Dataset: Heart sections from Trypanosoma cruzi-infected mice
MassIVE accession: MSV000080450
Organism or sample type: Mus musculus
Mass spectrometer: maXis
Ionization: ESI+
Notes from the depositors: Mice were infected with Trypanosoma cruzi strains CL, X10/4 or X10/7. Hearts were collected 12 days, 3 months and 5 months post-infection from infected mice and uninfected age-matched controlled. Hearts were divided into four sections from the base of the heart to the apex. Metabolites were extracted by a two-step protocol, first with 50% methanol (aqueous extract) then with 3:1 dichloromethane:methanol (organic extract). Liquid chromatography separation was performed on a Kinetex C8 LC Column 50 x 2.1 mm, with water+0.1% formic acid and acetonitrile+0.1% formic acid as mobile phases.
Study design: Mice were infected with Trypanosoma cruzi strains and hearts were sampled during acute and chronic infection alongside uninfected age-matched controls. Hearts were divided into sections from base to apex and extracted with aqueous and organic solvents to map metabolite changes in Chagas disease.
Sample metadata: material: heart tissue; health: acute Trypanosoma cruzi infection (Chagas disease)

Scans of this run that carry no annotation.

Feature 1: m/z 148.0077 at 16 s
84.048 100
84.084 21
85.049 3
102.057 4
130.054 12

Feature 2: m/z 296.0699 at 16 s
86.100 30
90.979 5
104.110 24
106.118 8
132.052 4
169.066 7
169.103 7
169.990 100
170.035 5
171.987 7
180.909 13
181.096 8
184.072 8
186.909 4
189.930 10
196.883 5
211.017 4
237.002 5
296.071 50

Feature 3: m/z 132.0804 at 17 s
86.075 2
87.059 21
87.083 7
90.059 100
114.070 7
132.081 74

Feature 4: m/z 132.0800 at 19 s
86.100 2
87.059 14
87.083 8
90.058 100
91.063 3
114.070 7
115.054 3
132.080 84

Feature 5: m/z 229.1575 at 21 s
84.051 2
96.084 12
97.089 2
114.058 12
114.095 4
116.074 3
124.078 3
126.094 2
136.067 1
142.038 2
142.090 65
143.092 3
156.977 3
169.992 2
170.084 2
174.987 4
184.016 6
186.010 4
201.178 1
229.158 100

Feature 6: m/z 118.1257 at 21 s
98.881 21
100.116 100
101.121 6
118.126 92

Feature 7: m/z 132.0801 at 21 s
86.099 13
87.059 16
87.083 8
90.059 100
114.069 7
115.054 3
132.080 70

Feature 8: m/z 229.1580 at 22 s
96.044 2
96.084 5
98.061 1
100.970 2
114.057 8
114.096 4
115.062 1
116.073 4
124.078 3
138.932 3
140.961 1
142.090 49
143.090 4
156.980 1
157.976 1
162.061 2
164.983 1
170.081 1
172.961 4
174.925 1
174.990 7
175.988 3
176.986 1
181.988 1
184.013 2
184.971 1
190.965 3
201.002 1
204.973 1
204.988 1
207.050 1
213.001 2
213.979 1
214.053 1
229.158 100

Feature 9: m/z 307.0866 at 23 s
76.025 6
76.043 13
78.019 6
80.052 12
82.075 7
84.048 100
85.029 6
85.044 21
86.995 7
93.048 7
95.058 6
113.037 7
116.017 13
118.994 6
124.063 6
130.054 17
131.048 11
131.997 9
134.112 6
136.054 8
145.039 6
148.059 6
150.988 6
157.020 8
174.991 9
177.033 13
181.063 6
181.979 10
182.083 7
185.038 9
199.996 10
231.046 17
234.008 8
243.045 6
263.178 6
277.197 6

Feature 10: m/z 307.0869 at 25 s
76.024 19
84.048 100
85.044 44
86.996 13
96.045 8
100.994 28
106.027 8
107.070 8
109.083 11
114.037 9
121.104 9
123.056 16
130.054 28
136.066 26
139.035 12
140.020 8
142.035 22
155.086 8
156.089 8
162.027 11
163.043 11
163.086 12
177.034 24
179.052 20
185.040 10
187.994 12
200.057 8
201.093 8
202.044 8
231.047 18
235.025 12
237.037 8
250.879 8
273.157 9
280.038 9
305.166 9

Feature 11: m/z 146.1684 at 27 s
75.094 11
83.944 12
84.047 73
84.083 100
85.089 14
86.065 12
87.048 4
91.060 7
95.950 7
99.088 8
100.080 7
102.060 8
104.053 8
105.072 4
112.115 90
113.120 10
118.034 7
124.997 5
128.992 6
129.142 27
130.054 8
146.167 20

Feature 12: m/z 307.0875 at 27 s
76.025 24
81.060 6
83.064 6
84.047 100
85.044 12
86.100 11
95.051 6
96.045 12
113.037 8
116.020 6
118.021 6
119.051 6
121.038 7
130.054 19
140.017 7
142.032 8
145.063 7
147.084 6
154.027 6
154.072 6
155.094 6
162.024 9
177.035 20
179.052 23
185.035 10
199.089 9
202.046 7
209.067 6
211.025 7
212.903 6
212.936 6
228.022 8
231.044 17
235.016 11
244.041 6
245.067 7

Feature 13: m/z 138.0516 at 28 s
82.043 30
84.034 3
92.026 4
94.016 3
94.043 37
95.027 6
95.047 4
110.038 100
111.045 9
112.055 4
113.059 2
119.039 54
120.044 8
121.066 3
138.050 29

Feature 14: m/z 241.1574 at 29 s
84.084 29
85.087 9
99.045 7
108.013 11
118.923 9
121.069 9
123.057 8
127.055 7
131.020 5
132.907 7
134.064 9
136.925 9
154.934 7
155.067 7
158.092 7
172.957 11
175.070 10
179.018 12
184.088 9
198.114 7
201.102 8
241.161 100

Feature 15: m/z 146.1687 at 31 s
84.048 100
84.084 63
84.963 12
86.959 12
105.009 15
109.028 14
130.056 11

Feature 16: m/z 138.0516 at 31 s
79.059 5
82.043 32
83.046 5
91.054 4
92.027 4
92.060 3
94.045 11
110.037 96
111.042 12
119.039 100
120.024 13
120.042 15
121.029 6
121.070 7
135.998 6
138.053 41

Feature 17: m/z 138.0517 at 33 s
82.041 25
91.058 5
92.028 5
93.015 6
94.044 29
95.044 9
98.087 6
105.044 7
110.038 100
112.047 10
119.037 46
120.017 6
120.042 21

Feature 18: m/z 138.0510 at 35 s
81.073 9
82.043 39
83.025 15
91.059 11
92.024 8
94.043 51
95.064 9
110.040 100
111.041 14
119.038 71
120.023 17
120.041 20
138.051 44

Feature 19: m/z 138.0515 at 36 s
82.038 7
83.026 11
85.081 7
92.029 19
94.041 34
110.037 100
119.039 72
120.024 5
120.040 13
138.053 52

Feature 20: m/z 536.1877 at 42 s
97.030 3
119.038 2
136.065 100
137.049 64
137.070 10
268.106 22

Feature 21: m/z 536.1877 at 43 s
119.038 8
136.065 100
137.049 61
138.053 5
229.033 2
268.108 12

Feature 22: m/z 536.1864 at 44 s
85.032 3
133.058 2
136.064 100
137.049 93
138.052 10
216.008 2
268.107 22

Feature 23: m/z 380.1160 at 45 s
74.982 19
76.025 100
76.055 13
83.969 15
112.925 16
114.041 18
116.021 15
122.062 15
130.035 20
135.033 14
136.064 23
136.899 10
137.049 26
140.032 9
148.046 13
152.057 43
162.027 37
171.010 20
171.035 21
190.964 13
195.043 11
197.041 15
207.010 12
213.046 16
214.972 16
233.060 9
290.032 15
305.083 15
311.195 9
316.995 14
321.161 11
344.903 15
360.952 10
361.031 12
369.849 10
380.113 12

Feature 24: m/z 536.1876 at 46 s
85.028 4
94.039 3
110.040 5
115.040 3
119.043 3
136.065 100
137.049 73
138.054 3
154.950 3
197.086 3
220.998 2
228.020 4
239.015 3
268.107 20
272.960 3
279.003 2
362.941 3
410.960 4
414.978 3
476.744 2
481.745 3
499.076 2

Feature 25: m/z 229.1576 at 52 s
90.951 5
91.059 8
96.085 31
96.132 2
97.972 6
98.059 3
100.937 6
102.974 4
105.034 6
114.060 12
116.074 13
117.995 8
118.944 4
135.122 5
136.954 6
142.089 66
143.089 13
149.992 6
153.956 3
154.947 6
157.089 4
172.956 6
176.985 6
229.160 100

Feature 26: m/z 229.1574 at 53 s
96.082 5
98.062 10
98.984 6
113.972 4
114.054 10
114.091 5
115.981 5
118.946 6
124.078 5
128.082 6
128.951 3
135.947 5
136.939 4
136.957 6
142.089 73
143.093 14
154.941 5
201.785 7
225.094 6
229.160 100

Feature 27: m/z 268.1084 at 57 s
84.966 21
91.056 5
98.989 14
100.993 16
109.054 11
119.039 13
119.090 14
120.086 24
136.064 100
137.051 38
138.072 14
159.036 23
167.024 16
184.029 11
190.968 10
193.020 8
193.104 20
221.030 9
233.063 13
248.903 20

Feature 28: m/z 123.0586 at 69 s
78.038 13
80.053 64
95.052 4
96.045 6
107.065 5
123.059 100

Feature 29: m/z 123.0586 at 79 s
78.036 10
80.052 68
96.045 12
106.029 2
123.059 100

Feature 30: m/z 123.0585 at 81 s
78.036 10
80.053 71
86.998 5
96.045 14
123.059 100

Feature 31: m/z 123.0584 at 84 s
78.039 11
80.053 60
81.056 4
81.074 4
96.050 5
105.047 3
123.059 100

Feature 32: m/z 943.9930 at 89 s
207.994 8
347.094 12
376.807 11
401.945 11
402.831 12
429.096 8
441.088 9
466.979 8
482.897 11
492.819 9
598.382 4
610.855 4
706.234 12
718.415 13
735.645 6
745.414 4
863.544 10
902.856 8
931.332 7
943.993 100

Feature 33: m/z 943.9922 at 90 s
135.042 14
432.888 10
451.387 11
490.380 12
527.789 8
566.548 14
570.938 10
611.949 11
657.872 7
726.748 12
922.008 8
943.982 100

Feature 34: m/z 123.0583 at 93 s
78.037 6
80.053 77
96.049 22
123.059 100

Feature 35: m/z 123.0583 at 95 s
78.038 5
80.054 84
83.064 6
84.962 5
85.933 2
96.048 22
99.006 4
106.030 6
123.058 100

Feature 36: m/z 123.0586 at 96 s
78.036 12
80.052 75
96.050 28
106.032 6
123.059 100

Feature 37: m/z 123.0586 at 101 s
78.036 15
79.049 5
80.054 100
96.046 12
106.030 5
123.060 96

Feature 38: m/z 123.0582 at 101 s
78.038 8
80.053 98
80.076 2
81.053 7
93.075 3
95.061 4
96.049 15
105.051 6
123.058 100

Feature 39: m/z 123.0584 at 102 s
78.035 5
80.053 93
80.093 2
96.046 31
123.058 100

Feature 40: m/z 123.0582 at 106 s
78.037 3
80.053 100
96.047 23
97.054 6
123.059 82
